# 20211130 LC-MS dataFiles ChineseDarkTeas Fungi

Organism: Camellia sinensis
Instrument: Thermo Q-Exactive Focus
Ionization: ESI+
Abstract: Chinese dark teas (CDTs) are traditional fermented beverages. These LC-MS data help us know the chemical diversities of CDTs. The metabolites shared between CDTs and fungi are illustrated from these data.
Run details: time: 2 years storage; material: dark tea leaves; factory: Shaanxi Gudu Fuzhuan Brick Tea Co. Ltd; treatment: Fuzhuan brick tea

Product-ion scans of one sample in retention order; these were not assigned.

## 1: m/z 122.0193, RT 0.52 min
mz  INTENSITY
60.9870  7.9
78.9974  14.0
97.0079  24.2
98.8512  3.0
99.0035  13.8
122.0195  100.0

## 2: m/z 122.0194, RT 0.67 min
mz  INTENSITY
60.9868  3.7
78.9972  8.4
80.9926  2.5
97.0078  30.6
99.0034  10.7
104.0086  2.9
120.0237  1.1
122.0195  100.0

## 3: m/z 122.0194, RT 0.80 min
mz  INTENSITY
60.9869  3.8
62.9824  0.5
78.9972  8.1
80.9928  2.7
97.0078  30.4
99.0035  12.4
104.0086  3.2
122.0195  100.0

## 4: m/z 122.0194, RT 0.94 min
mz  INTENSITY
60.9868  3.3
78.9972  8.1
80.9927  2.6
97.0079  28.5
99.0035  11.9
104.0087  3.6
120.0237  0.5
122.0195  100.0

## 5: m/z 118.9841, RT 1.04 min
mz  INTENSITY
68.9524  100.0
77.9577  1.6
83.0148  1.9
86.9631  2.1
88.0286  1.5
101.0252  11.3

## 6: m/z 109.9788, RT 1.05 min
mz  INTENSITY
59.0502  2.2
68.9524  52.1
68.9824  47.7
77.9989  10.5
78.0928  2.7
82.0141  24.9
86.9930  89.8
87.0040  56.1
92.9263  2.7
96.0096  3.2
100.0245  57.3
105.0035  100.0

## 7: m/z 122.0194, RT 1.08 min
mz  INTENSITY
60.9868  3.2
78.9972  8.0
80.9927  2.3
97.0078  31.2
99.0034  12.3
104.0087  3.3
122.0195  100.0

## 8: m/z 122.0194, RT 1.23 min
mz  INTENSITY
60.9868  8.5
78.9972  13.1
80.9929  4.5
97.0078  18.5
99.0034  12.0
104.0089  3.9
122.0195  100.0

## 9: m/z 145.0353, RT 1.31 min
mz  INTENSITY
60.9868  3.0
78.9972  10.3
80.9930  1.8
81.0336  13.8
84.9102  1.3
97.0077  9.2
99.0036  6.1
104.0088  4.5
113.8600  1.2
122.0195  100.0
137.0522  1.2

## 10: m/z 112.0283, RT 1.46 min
mz  INTENSITY
56.9652  30.9
56.9995  1.6
57.0339  3.4
62.0023  2.3
66.0046  3.4
70.9417  2.5
74.9756  2.8
75.0099  44.4
79.0846  1.9
84.0152  100.0
90.0151  2.0
93.0205  33.1

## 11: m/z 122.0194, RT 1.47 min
mz  INTENSITY
60.9869  8.8
78.9972  14.0
80.9929  2.2
97.0078  15.6
99.0035  9.7
104.0090  5.4
122.0195  100.0

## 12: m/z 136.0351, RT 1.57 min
mz  INTENSITY
56.9653  1.3
60.9869  7.4
67.0445  2.0
78.9972  7.7
80.9930  8.1
94.0401  2.9
95.0084  1.9
97.0082  11.8
97.1043  1.8
99.0036  20.6
104.0086  4.1
111.0235  3.6
113.0191  49.7
119.0354  11.4
122.0194  100.0
136.0350  30.8

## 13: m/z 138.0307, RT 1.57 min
mz  INTENSITY
78.9972  3.4
82.9886  2.2
97.0079  11.4
99.0037  4.7
100.9992  2.3
106.0046  2.6
113.0192  5.7
115.0148  35.6
122.0194  15.0
124.0152  100.0
133.0255  13.7
136.0352  9.2
138.0307  2.7

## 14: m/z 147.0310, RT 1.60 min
mz  INTENSITY
55.9348  4.6
60.9868  1.6
78.9971  2.6
82.9887  1.7
97.0079  9.3
99.0036  4.5
100.9993  1.2
106.0040  2.2
115.0150  1.1
122.0195  3.0
124.0152  100.0
128.9510  10.3
142.0258  16.9
147.0311  3.3

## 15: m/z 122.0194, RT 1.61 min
mz  INTENSITY
56.9653  1.1
60.9868  2.4
70.0125  0.5
78.9972  7.6
79.0181  2.1
80.9928  3.7
88.0235  0.7
97.0078  33.0
99.0035  11.6
104.0087  3.2
122.0195  100.0

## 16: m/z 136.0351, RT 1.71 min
mz  INTENSITY
50.0737  1.2
60.9869  3.7
78.9973  7.5
80.9929  8.9
97.0078  10.3
99.0035  17.4
104.0088  10.1
111.0233  2.7
113.0191  44.4
122.0194  100.0
136.0351  27.6

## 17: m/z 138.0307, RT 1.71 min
mz  INTENSITY
78.9972  3.5
82.9886  1.4
84.9601  1.0
97.0079  12.7
99.0034  7.5
100.9994  1.4
106.0047  1.3
113.0193  5.0
115.0148  35.7
122.0195  14.0
124.0152  100.0
133.0254  15.4
136.0350  8.5
138.0299  2.2

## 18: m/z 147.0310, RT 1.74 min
mz  INTENSITY
55.9349  6.7
60.9868  1.8
78.9971  3.1
80.9929  1.2
97.0079  7.6
99.0036  4.3
100.9991  1.8
106.0046  1.7
114.9718  1.2
122.0197  2.5
124.0152  100.0
128.9510  12.2
142.0257  16.1
147.0312  2.9

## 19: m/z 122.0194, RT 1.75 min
mz  INTENSITY
60.9868  4.0
78.9972  10.0
80.9928  2.4
97.0078  32.0
99.0035  11.8
104.0086  4.1
120.0243  0.5
122.0195  100.0

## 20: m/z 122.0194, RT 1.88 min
mz  INTENSITY
60.9868  3.4
78.9972  8.0
80.9927  3.0
97.0078  29.5
99.0035  10.4
104.0088  3.2
122.0194  100.0

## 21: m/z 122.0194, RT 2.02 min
mz  INTENSITY
60.9868  3.7
78.9972  8.4
80.9927  2.7
97.0078  31.9
99.0034  11.7
104.0086  3.2
122.0194  100.0

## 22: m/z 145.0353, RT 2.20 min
mz  INTENSITY
60.9869  7.1
78.9972  11.4
80.9930  2.7
84.9599  2.8
97.0078  11.2
99.0032  6.4
104.0087  3.6
122.0195  100.0

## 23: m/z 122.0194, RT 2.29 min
mz  INTENSITY
60.9868  3.5
78.9972  7.8
80.9927  2.4
97.0078  29.3
99.0035  12.1
104.0087  4.2
122.0195  100.0

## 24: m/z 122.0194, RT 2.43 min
mz  INTENSITY
60.9868  3.3
78.9971  7.9
80.9928  2.6
97.0078  29.2
99.0034  11.2
104.0085  3.1
122.0195  100.0

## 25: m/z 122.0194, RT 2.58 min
mz  INTENSITY
60.9868  8.3
78.9972  13.5
80.9929  4.7
93.0768  0.7
97.0078  18.0
99.0034  10.8
104.0089  4.1
122.0195  100.0

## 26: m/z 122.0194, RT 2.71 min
mz  INTENSITY
60.9868  4.1
78.9972  8.1
80.9927  2.9
97.0079  29.2
99.0035  11.8
104.0088  3.5
122.0195  100.0

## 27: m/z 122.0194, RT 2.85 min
mz  INTENSITY
60.9868  3.6
78.9972  8.6
80.9926  2.9
97.0078  30.2
99.0035  12.4
104.0086  2.9
120.0233  0.8
122.0195  100.0

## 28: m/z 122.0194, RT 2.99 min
mz  INTENSITY
60.9869  3.4
62.9826  0.5
78.9972  8.8
80.9928  3.1
97.0079  29.0
99.0035  12.4
104.0087  3.5
120.0242  0.6
122.0195  100.0

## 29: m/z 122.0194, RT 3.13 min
mz  INTENSITY
60.9869  2.9
78.9972  7.6
80.9928  2.9
97.0078  30.8
99.0035  11.6
104.0086  3.7
120.0237  0.9
122.0195  100.0

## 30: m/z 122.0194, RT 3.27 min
mz  INTENSITY
60.9868  2.7
78.9972  7.2
80.9927  3.3
97.0078  30.3
99.0035  11.2
104.0085  4.3
120.0238  1.2
122.0195  100.0

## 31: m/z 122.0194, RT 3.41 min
mz  INTENSITY
60.9868  2.6
78.9972  8.8
80.9927  3.3
97.0079  29.5
99.0035  11.8
104.0087  3.3
122.0195  100.0

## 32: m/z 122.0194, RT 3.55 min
mz  INTENSITY
60.9869  3.4
78.9972  7.7
79.0181  0.5
80.9925  2.9
97.0078  31.4
99.0035  12.4
104.0085  3.3
120.0237  1.0
122.0195  100.0

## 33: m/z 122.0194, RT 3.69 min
mz  INTENSITY
60.9868  3.0
78.9972  8.5
80.9927  3.1
97.0078  30.6
99.0035  12.8
104.0086  3.4
120.0238  1.0
122.0195  100.0

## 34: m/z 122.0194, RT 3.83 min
mz  INTENSITY
60.9869  3.2
78.9972  8.1
80.9926  2.4
97.0079  31.0
99.0035  12.0
104.0086  3.3
120.0239  0.6
122.0195  100.0

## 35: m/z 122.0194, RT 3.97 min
mz  INTENSITY
60.9869  2.2
78.9972  7.8
80.9928  2.9
97.0078  32.0
99.0035  11.5
104.0086  3.1
120.0239  0.6
122.0195  100.0

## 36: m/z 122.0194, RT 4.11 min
mz  INTENSITY
60.9870  7.8
70.0984  1.0
78.9972  13.3
80.9927  2.3
97.0079  17.4
99.0034  12.5
104.0088  4.7
122.0195  100.0

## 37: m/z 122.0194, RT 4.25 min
mz  INTENSITY
56.9653  1.4
60.9868  3.3
78.9973  7.1
79.0181  1.2
80.9928  2.7
84.9598  1.2
97.0079  33.6
99.0035  13.0
104.0086  3.3
120.0239  1.3
122.0195  100.0

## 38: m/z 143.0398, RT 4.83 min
mz  INTENSITY
56.9651  9.6
78.9973  27.3
79.0180  7.5
97.0077  24.2
114.1153  23.7
120.0239  100.0

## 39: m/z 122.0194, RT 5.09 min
mz  INTENSITY
56.9652  8.8
58.9608  0.9
60.9869  2.4
70.0128  3.1
78.9973  6.6
79.0181  13.3
80.9930  2.3
84.9598  1.7
88.0234  7.6
97.0078  33.2
99.0035  11.7
104.0087  3.1
122.0195  100.0

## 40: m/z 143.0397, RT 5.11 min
mz  INTENSITY
56.9652  18.5
60.9580  5.4
60.9868  2.1
70.0128  19.9
72.0811  2.1
78.9972  12.1
79.0180  57.4
85.0760  4.9
88.0234  25.5
97.0078  51.5
100.1120  5.0
102.0135  7.7
102.0219  9.1
110.1043  1.1
114.1154  24.4
115.9398  1.1
120.0238  100.0

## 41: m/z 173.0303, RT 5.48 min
mz  INTENSITY
60.9869  1.5
78.9973  1.8
80.9926  6.0
97.0076  8.1
99.0035  30.6
104.0086  6.0
122.0194  78.5
125.9619  1.2
126.9984  1.9
128.9505  1.8
132.0037  21.9
145.0344  1.3
146.9616  1.0
148.9776  3.0
149.9408  1.4
149.9789  3.6
150.0144  100.0
173.0312  2.7

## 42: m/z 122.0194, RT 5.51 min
mz  INTENSITY
56.9652  17.3
58.9609  0.9
60.9869  3.0
70.0127  6.2
78.9972  7.5
79.0180  24.4
80.9930  2.6
88.0234  11.3
97.0078  37.6
99.0034  14.3
104.0089  3.1
120.0240  0.9
122.0195  100.0

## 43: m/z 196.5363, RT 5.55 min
mz  INTENSITY
56.9652  100.0
74.9755  9.9
120.8912  4.4
139.0392  26.9
143.0011  7.1
144.9811  7.1
161.0125  6.9
162.9922  33.7
163.0393  32.9
165.0548  31.9
176.0235  11.7
180.0363  5.0
181.0030  7.8
185.0283  46.7
194.0342  32.9

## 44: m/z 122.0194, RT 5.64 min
mz  INTENSITY
56.9653  14.6
58.9610  0.8
60.9869  1.2
70.0128  4.5
78.9972  5.9
79.0180  19.8
80.9930  1.1
84.9598  0.8
88.0233  9.7
97.0078  35.7
97.1147  0.6
99.0034  12.4
104.0088  2.9
120.0237  0.6
122.0195  100.0

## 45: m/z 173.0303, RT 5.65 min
mz  INTENSITY
55.9349  1.2
78.9972  1.9
80.9929  4.8
90.9477  1.6
97.0080  6.7
99.0035  28.9
104.0086  6.8
122.0194  77.9
125.9616  1.7
126.9614  1.3
126.9983  3.7
128.9509  1.1
132.0037  21.7
146.9618  1.4
148.9778  3.3
149.9806  2.0
150.0145  100.0
173.0311  1.9

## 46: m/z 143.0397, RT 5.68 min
mz  INTENSITY
56.9653  34.0
57.9073  3.9
60.9580  6.9
60.9869  8.4
61.0076  6.6
70.0129  24.8
78.9972  27.2
79.0180  95.1
88.0234  42.7
97.0078  33.2
101.9743  4.6
102.0127  5.1
114.1154  22.8
120.0238  100.0

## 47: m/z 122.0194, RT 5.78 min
mz  INTENSITY
56.9652  16.2
58.9608  2.0
60.9868  2.8
61.0076  0.6
70.0128  6.1
78.9971  7.7
79.0181  29.5
80.9930  2.4
84.9597  0.7
88.0233  12.5
94.0232  0.5
97.0078  33.0
99.0034  10.1
104.0088  3.0
120.0237  0.6
122.0194  100.0

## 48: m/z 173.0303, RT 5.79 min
mz  INTENSITY
71.9293  1.6
80.9930  1.8
90.9032  1.1
90.9477  1.0
97.0078  5.9
99.0035  27.3
104.0087  3.7
107.9504  1.6
108.9875  1.1
122.0195  70.2
125.9612  1.3
126.9986  3.3
128.9511  1.5
132.0037  21.1
148.9776  2.7
149.9401  1.7
149.9793  4.0
150.0145  100.0

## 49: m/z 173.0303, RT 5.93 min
mz  INTENSITY
78.9971  1.5
80.9930  3.9
90.9035  1.6
90.9482  1.4
97.0076  7.5
99.0035  28.7
104.0088  4.0
107.9507  1.7
108.9882  1.2
122.0194  73.3
125.9608  1.3
126.9983  3.5
132.0036  19.0
148.9776  1.8
149.9799  3.0
150.0144  100.0
154.9792  3.8
173.0307  1.3

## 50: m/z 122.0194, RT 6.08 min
mz  INTENSITY
56.9652  18.8
58.9608  0.6
60.9868  1.5
61.0075  0.8
62.9830  0.7
68.9238  0.7
70.0127  6.0
78.9971  7.9
79.0180  26.7
80.9931  2.6
88.0233  17.2
97.0078  39.0
99.0035  13.2
104.0087  3.3
120.0237  0.8
122.0194  100.0

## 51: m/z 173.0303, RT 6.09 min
mz  INTENSITY
55.9348  1.1
72.9374  1.3
80.9930  3.9
90.9034  1.6
97.0081  7.1
99.0035  29.4
104.0087  4.3
107.9504  3.0
122.0194  81.2
125.9616  1.3
126.9986  2.1
131.9691  1.2
132.0037  20.6
148.9770  1.3
149.9405  1.5
149.9809  3.0
150.0145  100.0
173.0307  3.5

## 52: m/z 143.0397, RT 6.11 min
mz  INTENSITY
55.0546  1.0
56.9652  36.4
60.9581  4.5
60.9869  3.8
61.0078  4.5
70.0127  27.3
72.9557  1.0
78.9972  12.7
79.0181  100.0
85.0763  3.7
88.0234  44.8
97.0078  44.7
100.1123  4.3
102.0132  6.2
102.0220  6.0
114.1152  15.7
120.0239  85.6

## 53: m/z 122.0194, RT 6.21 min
mz  INTENSITY
56.9652  16.4
58.9609  0.6
60.9869  3.2
61.0076  1.2
70.0127  5.7
78.9972  7.0
79.0180  24.8
80.9930  2.5
84.9599  0.6
88.0233  12.2
97.0078  35.8
99.0034  13.6
104.0088  3.2
120.0240  0.7
122.0194  100.0

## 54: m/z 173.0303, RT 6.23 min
mz  INTENSITY
71.9295  1.5
78.9972  1.4
80.9930  5.3
90.9038  1.4
97.0081  7.4
99.0035  28.5
104.0090  4.6
107.9507  1.1
122.0195  79.3
125.9612  1.9
126.9984  1.6
132.0038  22.3
145.0351  1.0
148.9770  3.4
149.9402  1.5
149.9789  3.8
150.0145  100.0
173.0300  3.3

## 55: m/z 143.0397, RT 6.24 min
mz  INTENSITY
56.9652  33.2
60.9581  5.4
60.9869  1.7
61.0077  4.2
70.0128  26.9
78.9972  9.9
79.0181  100.0
85.0761  3.7
88.0234  39.4
97.0078  40.7
97.0287  1.6
100.1120  1.7
102.0135  5.7
102.0219  6.4
114.1155  14.0
120.0239  78.4

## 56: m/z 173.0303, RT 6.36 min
mz  INTENSITY
71.9299  1.1
78.9974  2.8
80.9930  5.1
97.0077  6.0
99.0034  30.8
104.0085  5.5
107.9509  1.0
108.9880  1.6
122.0195  71.0
125.9611  1.1
126.9985  3.3
132.0037  19.7
148.9772  1.2
149.9409  1.4
149.9788  3.2
150.0144  100.0
173.0310  1.2

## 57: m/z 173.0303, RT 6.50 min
mz  INTENSITY
71.9296  1.4
78.9971  3.4
80.9930  4.1
90.9035  1.1
97.0079  7.8
99.0034  29.8
104.0088  4.8
108.9876  1.2
122.0195  78.6
125.9615  1.3
126.9623  1.3
126.9985  3.5
128.9511  1.1
132.0037  20.3
148.9777  2.9
149.9807  2.1
150.0144  100.0
173.0298  1.5

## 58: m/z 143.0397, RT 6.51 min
mz  INTENSITY
56.9652  44.7
60.9581  5.5
61.0074  4.5
70.0127  37.5
78.9972  22.8
79.0180  100.0
88.0235  46.5
97.0080  39.3
102.0132  9.5
102.0219  4.3
114.1155  23.7
120.0239  73.4

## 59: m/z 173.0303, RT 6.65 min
mz  INTENSITY
58.0340  4.4
74.0567  3.9
80.9928  8.2
89.8736  3.8
89.9402  4.2
99.0033  24.0
104.0087  6.6
122.0194  67.2
132.0038  25.6
141.8464  5.1
150.0145  100.0

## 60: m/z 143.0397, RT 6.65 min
mz  INTENSITY
56.9653  29.6
60.9581  5.1
60.9870  3.4
61.0078  4.1
70.0128  25.8
72.0810  1.1
78.9973  8.2
79.0181  100.0
85.0762  3.4
88.0234  42.9
97.0078  32.6
100.1122  3.9
102.0133  4.0
102.0222  4.9
114.1153  12.2
120.0239  69.7

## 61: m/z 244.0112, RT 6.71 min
mz  INTENSITY
91.0824  4.8
120.0759  7.8
130.0540  4.7
156.0390  12.0
157.0427  29.1
196.8983  5.2
201.9313  6.4
203.0480  24.1
209.9524  5.5
244.0114  100.0

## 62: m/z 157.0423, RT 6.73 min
mz  INTENSITY
50.9494  1.4
56.0594  1.4
56.9651  2.8
81.9646  1.7
91.0542  1.9
92.0577  7.8
119.0688  39.2
120.0766  100.0
157.0424  84.3

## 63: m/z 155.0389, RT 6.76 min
mz  INTENSITY
72.9373  14.5
90.9479  2.6
91.0548  1.5
92.0576  6.2
113.9639  16.3
119.0687  41.1
120.0766  100.0
131.9739  2.8
138.0188  1.4

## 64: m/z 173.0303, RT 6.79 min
mz  INTENSITY
78.9971  1.8
80.9930  4.3
90.9036  1.2
90.9477  1.1
97.0076  6.6
99.0035  28.6
104.0085  1.5
108.9877  1.3
122.0195  83.8
126.9984  1.6
130.9666  1.4
132.0038  21.0
145.0353  1.5
146.9613  1.7
148.9773  1.2
149.9406  1.4
149.9790  5.1
150.0145  100.0

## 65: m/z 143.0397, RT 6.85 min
mz  INTENSITY
56.9653  32.7
60.9868  4.6
61.0076  3.3
70.0127  26.2
78.9973  12.0
79.0181  100.0
88.0234  43.4
97.0079  18.3
102.0134  3.6
102.0221  3.5
114.1154  4.7
120.0238  45.0
136.9050  1.9

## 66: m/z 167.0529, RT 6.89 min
mz  INTENSITY
56.9652  14.7
74.9755  1.4
84.9599  100.0
92.9862  3.6
102.9705  11.0
110.9966  1.1
111.0556  3.1
120.9809  1.4
125.9863  3.7
135.0318  4.1
140.0020  2.2
143.9970  2.8
144.0371  7.7

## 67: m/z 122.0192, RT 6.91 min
mz  INTENSITY
56.9653  20.8
60.9869  2.0
61.0075  0.9
64.9235  0.8
70.0126  7.5
78.9972  6.0
79.0180  29.7
80.9930  4.4
88.0234  18.6
93.1068  1.2
97.0078  34.7
99.0034  12.0
101.0802  1.0
104.0086  2.3
122.0194  100.0

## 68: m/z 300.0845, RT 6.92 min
mz  INTENSITY
110.0713  2.9
110.1476  1.4
124.0153  2.4
138.0668  1.3
149.0822  4.8
202.0369  23.1
218.0523  5.9
220.0476  6.5
257.0623  9.4
259.0594  5.9
260.9798  1.3
277.0689  100.0
295.0807  2.7
297.0517  1.4
300.0852  26.8

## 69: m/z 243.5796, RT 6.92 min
mz  INTENSITY
56.9653  12.2
84.9596  4.1
118.0286  3.6
127.0347  3.8
135.0317  7.2
144.0372  10.8
149.0826  4.5
214.0622  15.4
223.0667  28.1
232.0718  100.0
241.0771  18.4

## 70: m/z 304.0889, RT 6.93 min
mz  INTENSITY
80.0126  1.3
151.9492  1.7
193.0725  2.8
195.0877  6.9
227.2680  1.4
235.0679  3.6
251.0601  1.4
253.0782  36.4
263.0625  10.1
271.0887  39.4
281.0734  100.0
299.0837  28.5

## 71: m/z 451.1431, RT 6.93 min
mz  INTENSITY
59.0205  1.7
198.9556  2.1
200.0411  4.1
239.0494  3.5
257.0624  63.5
275.0733  23.9
425.1608  2.1
451.1431  100.0

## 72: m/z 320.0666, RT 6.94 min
mz  INTENSITY
50.0581  1.3
56.9652  13.0
59.0899  1.2
84.9598  100.0
102.9704  10.3
232.0716  6.5
258.1599  1.4
279.0396  16.0
297.0508  87.2
311.1012  8.1
315.0612  26.3

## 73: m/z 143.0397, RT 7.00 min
mz  INTENSITY
56.9653  37.3
59.0548  4.7
60.9581  5.3
60.9869  7.5
61.0077  5.7
70.0128  34.1
78.9971  23.4
79.0181  100.0
88.0234  41.0
97.0077  27.1
102.0130  8.6
114.1152  10.7
120.0237  97.2

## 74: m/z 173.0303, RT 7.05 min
mz  INTENSITY
80.9929  13.1
99.0037  26.6
104.0086  4.2
122.0195  83.6
132.0038  23.5
150.0146  100.0
